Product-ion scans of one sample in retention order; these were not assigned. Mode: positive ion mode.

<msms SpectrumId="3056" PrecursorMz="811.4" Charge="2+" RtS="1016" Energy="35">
<msms>
<pt mz="666.4" intensity="14"/>
<pt mz="680.2" intensity="46"/>
<pt mz="681.0" intensity="13"/>
<pt mz="723.1" intensity="12"/>
<pt mz="736.8" intensity="100"/>
<pt mz="737.5" intensity="33"/>
<pt mz="788.3" intensity="17"/>
<pt mz="793.6" intensity="13"/>
<pt mz="1065.5" intensity="7"/>
<pt mz="1066.5" intensity="7"/>
<pt mz="1164.6" intensity="11"/>
<pt mz="1165.5" intensity="16"/>
<pt mz="1166.5" intensity="6"/>
<pt mz="1222.6" intensity="5"/>
</msms>
</msms>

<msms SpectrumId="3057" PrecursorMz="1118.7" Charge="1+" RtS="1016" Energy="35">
<msms>
<pt mz="793.0" intensity="100"/>
</msms>
</msms>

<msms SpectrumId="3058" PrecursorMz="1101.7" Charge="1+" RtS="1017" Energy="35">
<msms>
<pt mz="339.3" intensity="6"/>
<pt mz="485.3" intensity="19"/>
<pt mz="486.3" intensity="7"/>
<pt mz="504.2" intensity="4"/>
<pt mz="607.3" intensity="10"/>
<pt mz="632.3" intensity="4"/>
<pt mz="647.3" intensity="33"/>
<pt mz="665.2" intensity="100"/>
<pt mz="891.4" intensity="7"/>
<pt mz="892.4" intensity="7"/>
<pt mz="970.5" intensity="4"/>
<pt mz="988.6" intensity="4"/>
<pt mz="1043.5" intensity="17"/>
<pt mz="1083.6" intensity="30"/>
</msms>
</msms>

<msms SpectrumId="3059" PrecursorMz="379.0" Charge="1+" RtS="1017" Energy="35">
<msms>
<pt mz="310.0" intensity="34"/>
<pt mz="311.0" intensity="100"/>
</msms>
</msms>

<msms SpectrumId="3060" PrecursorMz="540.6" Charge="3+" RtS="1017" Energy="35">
<msms>
<pt mz="319.4" intensity="22"/>
<pt mz="343.3" intensity="20"/>
<pt mz="375.4" intensity="28"/>
<pt mz="378.1" intensity="23"/>
<pt mz="434.3" intensity="22"/>
<pt mz="459.1" intensity="32"/>
<pt mz="481.6" intensity="30"/>
<pt mz="484.7" intensity="24"/>
<pt mz="514.6" intensity="30"/>
<pt mz="522.3" intensity="72"/>
<pt mz="524.4" intensity="20"/>
<pt mz="525.1" intensity="33"/>
<pt mz="736.6" intensity="100"/>
<pt mz="810.4" intensity="34"/>
</msms>
</msms>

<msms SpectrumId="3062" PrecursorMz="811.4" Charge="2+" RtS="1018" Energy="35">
<msms>
<pt mz="666.2" intensity="13"/>
<pt mz="680.1" intensity="55"/>
<pt mz="680.9" intensity="8"/>
<pt mz="722.7" intensity="13"/>
<pt mz="736.7" intensity="100"/>
<pt mz="737.5" intensity="32"/>
<pt mz="788.3" intensity="16"/>
<pt mz="789.1" intensity="6"/>
<pt mz="793.0" intensity="6"/>
<pt mz="793.8" intensity="6"/>
<pt mz="1066.5" intensity="7"/>
<pt mz="1164.5" intensity="14"/>
<pt mz="1165.6" intensity="16"/>
<pt mz="1222.6" intensity="6"/>
</msms>
</msms>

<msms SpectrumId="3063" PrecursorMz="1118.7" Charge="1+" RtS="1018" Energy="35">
<msms>
<pt mz="723.3" intensity="26"/>
<pt mz="1081.8" intensity="100"/>
</msms>
</msms>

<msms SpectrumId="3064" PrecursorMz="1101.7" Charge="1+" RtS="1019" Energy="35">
<msms>
<pt mz="339.3" intensity="6"/>
<pt mz="485.3" intensity="16"/>
<pt mz="486.3" intensity="9"/>
<pt mz="504.2" intensity="5"/>
<pt mz="607.3" intensity="9"/>
<pt mz="647.4" intensity="29"/>
<pt mz="665.2" intensity="100"/>
<pt mz="745.2" intensity="4"/>
<pt mz="891.4" intensity="10"/>
<pt mz="892.3" intensity="5"/>
<pt mz="970.5" intensity="7"/>
<pt mz="988.5" intensity="7"/>
<pt mz="1043.5" intensity="20"/>
<pt mz="1083.5" intensity="30"/>
</msms>
</msms>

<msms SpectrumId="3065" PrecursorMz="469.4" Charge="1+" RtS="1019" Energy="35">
<msms>
<pt mz="185.2" intensity="21"/>
<pt mz="307.0" intensity="16"/>
<pt mz="322.3" intensity="17"/>
<pt mz="326.0" intensity="29"/>
<pt mz="370.2" intensity="14"/>
<pt mz="381.1" intensity="17"/>
<pt mz="418.5" intensity="15"/>
<pt mz="422.9" intensity="49"/>
<pt mz="428.1" intensity="49"/>
<pt mz="443.1" intensity="26"/>
<pt mz="450.9" intensity="22"/>
<pt mz="453.7" intensity="22"/>
<pt mz="458.1" intensity="50"/>
<pt mz="459.7" intensity="100"/>
</msms>
</msms>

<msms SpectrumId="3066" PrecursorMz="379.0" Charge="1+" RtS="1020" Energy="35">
<msms>
<pt mz="310.1" intensity="39"/>
<pt mz="311.0" intensity="100"/>
</msms>
</msms>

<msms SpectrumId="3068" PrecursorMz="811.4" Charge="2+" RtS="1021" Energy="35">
<msms>
<pt mz="666.2" intensity="13"/>
<pt mz="680.2" intensity="64"/>
<pt mz="681.0" intensity="11"/>
<pt mz="722.7" intensity="12"/>
<pt mz="736.6" intensity="100"/>
<pt mz="737.5" intensity="24"/>
<pt mz="788.1" intensity="14"/>
<pt mz="789.0" intensity="10"/>
<pt mz="793.4" intensity="9"/>
<pt mz="1065.5" intensity="7"/>
<pt mz="1066.5" intensity="6"/>
<pt mz="1164.5" intensity="16"/>
<pt mz="1165.5" intensity="15"/>
<pt mz="1221.5" intensity="7"/>
</msms>
</msms>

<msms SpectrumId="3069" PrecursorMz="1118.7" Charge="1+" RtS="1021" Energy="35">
<msms>
<pt mz="666.8" intensity="100"/>
<pt mz="741.6" intensity="64"/>
</msms>
</msms>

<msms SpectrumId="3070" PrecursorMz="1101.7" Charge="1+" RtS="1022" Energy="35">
<msms>
<pt mz="339.3" intensity="6"/>
<pt mz="357.3" intensity="4"/>
<pt mz="485.3" intensity="19"/>
<pt mz="486.3" intensity="7"/>
<pt mz="504.2" intensity="4"/>
<pt mz="607.2" intensity="12"/>
<pt mz="632.3" intensity="4"/>
<pt mz="647.3" intensity="25"/>
<pt mz="665.3" intensity="100"/>
<pt mz="891.4" intensity="6"/>
<pt mz="892.4" intensity="6"/>
<pt mz="988.4" intensity="4"/>
<pt mz="1043.5" intensity="20"/>
<pt mz="1083.6" intensity="32"/>
</msms>
</msms>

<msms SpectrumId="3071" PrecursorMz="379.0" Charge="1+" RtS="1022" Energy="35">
<msms>
<pt mz="310.0" intensity="31"/>
<pt mz="311.0" intensity="100"/>
</msms>
</msms>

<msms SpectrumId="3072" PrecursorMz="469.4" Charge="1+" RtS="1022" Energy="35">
<msms>
<pt mz="185.6" intensity="44"/>
<pt mz="242.4" intensity="16"/>
<pt mz="297.2" intensity="29"/>
<pt mz="308.3" intensity="40"/>
<pt mz="351.2" intensity="22"/>
<pt mz="382.0" intensity="27"/>
<pt mz="395.4" intensity="20"/>
<pt mz="422.9" intensity="81"/>
<pt mz="425.4" intensity="16"/>
<pt mz="428.1" intensity="65"/>
<pt mz="445.8" intensity="25"/>
<pt mz="451.1" intensity="100"/>
<pt mz="452.1" intensity="19"/>
<pt mz="456.7" intensity="38"/>
</msms>
</msms>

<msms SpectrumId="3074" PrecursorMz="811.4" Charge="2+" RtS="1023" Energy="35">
<msms>
<pt mz="665.9" intensity="6"/>
<pt mz="666.6" intensity="9"/>
<pt mz="680.1" intensity="46"/>
<pt mz="681.0" intensity="9"/>
<pt mz="722.8" intensity="17"/>
<pt mz="736.6" intensity="100"/>
<pt mz="737.5" intensity="18"/>
<pt mz="788.1" intensity="19"/>
<pt mz="793.2" intensity="10"/>
<pt mz="801.8" intensity="6"/>
<pt mz="1065.5" intensity="7"/>
<pt mz="1066.5" intensity="6"/>
<pt mz="1164.6" intensity="15"/>
<pt mz="1165.6" intensity="12"/>
</msms>
</msms>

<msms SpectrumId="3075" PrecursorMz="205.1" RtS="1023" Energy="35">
<msms>
<pt mz="188.1" intensity="100"/>
</msms>
</msms>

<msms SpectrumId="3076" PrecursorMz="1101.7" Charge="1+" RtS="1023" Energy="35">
<msms>
<pt mz="339.2" intensity="4"/>
<pt mz="391.3" intensity="5"/>
<pt mz="485.3" intensity="15"/>
<pt mz="486.3" intensity="5"/>
<pt mz="504.3" intensity="4"/>
<pt mz="607.4" intensity="8"/>
<pt mz="647.2" intensity="29"/>
<pt mz="665.3" intensity="100"/>
<pt mz="891.4" intensity="7"/>
<pt mz="892.4" intensity="8"/>
<pt mz="970.5" intensity="4"/>
<pt mz="988.4" intensity="4"/>
<pt mz="1043.5" intensity="14"/>
<pt mz="1083.6" intensity="29"/>
</msms>
</msms>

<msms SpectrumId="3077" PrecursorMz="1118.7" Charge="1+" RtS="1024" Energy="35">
<msms>
<pt mz="444.1" intensity="9"/>
<pt mz="853.0" intensity="100"/>
</msms>
</msms>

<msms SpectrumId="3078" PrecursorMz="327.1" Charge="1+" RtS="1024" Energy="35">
<msms>
<pt mz="147.1" intensity="56"/>
<pt mz="165.1" intensity="100"/>
<pt mz="233.1" intensity="5"/>
<pt mz="249.7" intensity="4"/>
<pt mz="251.0" intensity="44"/>
<pt mz="269.3" intensity="11"/>
<pt mz="270.2" intensity="11"/>
<pt mz="281.0" intensity="5"/>
<pt mz="283.3" intensity="16"/>
<pt mz="284.2" intensity="19"/>
<pt mz="286.0" intensity="9"/>
<pt mz="299.0" intensity="5"/>
<pt mz="308.5" intensity="6"/>
<pt mz="309.1" intensity="19"/>
</msms>
</msms>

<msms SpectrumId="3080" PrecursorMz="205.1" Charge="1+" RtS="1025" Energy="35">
<msms>
<pt mz="188.1" intensity="100"/>
</msms>
</msms>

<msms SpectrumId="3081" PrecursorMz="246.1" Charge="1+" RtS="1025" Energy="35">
<msms>
<pt mz="100.2" intensity="19"/>
<pt mz="180.1" intensity="13"/>
<pt mz="190.6" intensity="7"/>
<pt mz="194.2" intensity="6"/>
<pt mz="200.2" intensity="8"/>
<pt mz="202.1" intensity="6"/>
<pt mz="204.0" intensity="100"/>
<pt mz="204.9" intensity="37"/>
<pt mz="216.1" intensity="5"/>
<pt mz="217.1" intensity="16"/>
<pt mz="218.0" intensity="23"/>
<pt mz="223.0" intensity="15"/>
<pt mz="228.0" intensity="44"/>
<pt mz="229.2" intensity="16"/>
</msms>
</msms>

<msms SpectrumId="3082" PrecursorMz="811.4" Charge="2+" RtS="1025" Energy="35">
<msms>
<pt mz="666.2" intensity="11"/>
<pt mz="680.1" intensity="54"/>
<pt mz="681.0" intensity="12"/>
<pt mz="722.7" intensity="10"/>
<pt mz="728.0" intensity="7"/>
<pt mz="736.6" intensity="100"/>
<pt mz="737.5" intensity="26"/>
<pt mz="788.2" intensity="19"/>
<pt mz="793.9" intensity="6"/>
<pt mz="1065.5" intensity="7"/>
<pt mz="1164.5" intensity="15"/>
<pt mz="1165.6" intensity="14"/>
<pt mz="1221.5" intensity="6"/>
<pt mz="1222.5" intensity="7"/>
</msms>
</msms>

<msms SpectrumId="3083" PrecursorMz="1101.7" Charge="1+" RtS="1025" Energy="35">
<msms>
<pt mz="339.2" intensity="5"/>
<pt mz="485.3" intensity="17"/>
<pt mz="486.3" intensity="4"/>
<pt mz="504.2" intensity="6"/>
<pt mz="607.2" intensity="11"/>
<pt mz="647.3" intensity="27"/>
<pt mz="665.3" intensity="100"/>
<pt mz="834.3" intensity="4"/>
<pt mz="891.4" intensity="8"/>
<pt mz="892.5" intensity="5"/>
<pt mz="970.5" intensity="5"/>
<pt mz="988.4" intensity="4"/>
<pt mz="1043.5" intensity="20"/>
<pt mz="1083.5" intensity="28"/>
</msms>
</msms>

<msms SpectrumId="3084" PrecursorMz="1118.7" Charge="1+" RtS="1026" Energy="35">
<msms>
<pt mz="913.7" intensity="100"/>
<pt mz="956.0" intensity="15"/>
<pt mz="1020.0" intensity="25"/>
<pt mz="1030.9" intensity="73"/>
<pt mz="1084.8" intensity="7"/>
<pt mz="1090.0" intensity="48"/>
</msms>
</msms>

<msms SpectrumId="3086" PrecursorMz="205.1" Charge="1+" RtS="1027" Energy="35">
<msms>
<pt mz="188.1" intensity="100"/>
</msms>
</msms>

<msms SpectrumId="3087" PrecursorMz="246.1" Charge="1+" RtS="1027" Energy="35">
<msms>
<pt mz="100.1" intensity="11"/>
<pt mz="145.0" intensity="11"/>
<pt mz="175.6" intensity="8"/>
<pt mz="177.1" intensity="13"/>
<pt mz="200.0" intensity="20"/>
<pt mz="202.1" intensity="8"/>
<pt mz="202.9" intensity="10"/>
<pt mz="203.9" intensity="100"/>
<pt mz="204.9" intensity="62"/>
<pt mz="209.1" intensity="10"/>
<pt mz="210.7" intensity="10"/>
<pt mz="216.1" intensity="11"/>
<pt mz="218.0" intensity="25"/>
<pt mz="228.0" intensity="41"/>
</msms>
</msms>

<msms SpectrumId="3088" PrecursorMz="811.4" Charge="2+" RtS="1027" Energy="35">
<msms>
<pt mz="666.2" intensity="13"/>
<pt mz="679.8" intensity="17"/>
<pt mz="680.5" intensity="38"/>
<pt mz="722.7" intensity="10"/>
<pt mz="736.7" intensity="100"/>
<pt mz="737.5" intensity="25"/>
<pt mz="788.2" intensity="17"/>
<pt mz="793.9" intensity="7"/>
<pt mz="1065.5" intensity="5"/>
<pt mz="1066.6" intensity="6"/>
<pt mz="1164.6" intensity="12"/>
<pt mz="1165.6" intensity="14"/>
<pt mz="1221.6" intensity="6"/>
<pt mz="1222.6" intensity="7"/>
</msms>
</msms>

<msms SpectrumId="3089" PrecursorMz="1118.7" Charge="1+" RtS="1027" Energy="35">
<msms>
<pt mz="354.1" intensity="27"/>
<pt mz="489.0" intensity="100"/>
<pt mz="711.4" intensity="82"/>
</msms>
</msms>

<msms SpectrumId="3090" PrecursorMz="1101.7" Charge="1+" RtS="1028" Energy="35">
<msms>
<pt mz="339.2" intensity="6"/>
<pt mz="485.3" intensity="17"/>
<pt mz="486.3" intensity="9"/>
<pt mz="504.3" intensity="4"/>
<pt mz="598.3" intensity="4"/>
<pt mz="607.2" intensity="8"/>
<pt mz="647.3" intensity="25"/>
<pt mz="665.3" intensity="100"/>
<pt mz="745.5" intensity="7"/>
<pt mz="891.3" intensity="7"/>
<pt mz="892.4" intensity="8"/>
<pt mz="988.3" intensity="8"/>
<pt mz="1043.3" intensity="22"/>
<pt mz="1083.5" intensity="34"/>
</msms>
</msms>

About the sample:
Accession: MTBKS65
